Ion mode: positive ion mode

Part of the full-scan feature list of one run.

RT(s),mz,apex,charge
189,701.384,3.5e3,-
189,173.081,4.2e3,-
189,291.110,3.3e3,-
189,464.272,3.1e3,-
189,229.139,1.6e4,-
189,217.107,8.8e3,-
189,199.187,4.5e3,-
189,658.928,4.0e3,-
189,968.911,3.1e3,2
190,904.885,1.0e4,2
190,616.243,8.6e3,3
190,923.857,3.3e3,2
190,394.196,3.7e3,-
190,460.252,3.0e3,-
190,527.945,3.8e3,3
190,689.368,2.9e3,-
190,204.107,7.1e3,-
190,569.605,4.1e3,3
191,612.883,5.4e3,2
191,863.606,3.5e3,-
191,257.979,4.6e3,-
191,740.457,4.2e3,-
191,863.407,3.1e3,-
191,606.571,3.0e3,-
192,229.142,1.3e4,1
192,486.029,9.6e3,-
192,485.778,8.4e3,2
192,231.907,6.3e3,-
192,647.365,3.5e3,3
192,765.078,3.5e3,3
192,574.312,7.7e3,-
192,574.058,5.4e3,2
192,735.063,3.5e3,1
192,188.070,4.6e3,-
192,503.538,3.4e3,-
192,923.070,3.2e3,-
192,236.070,3.0e3,-
193,855.009,4.0e3,-
193,854.608,3.7e3,-
193,735.394,5.7e3,-
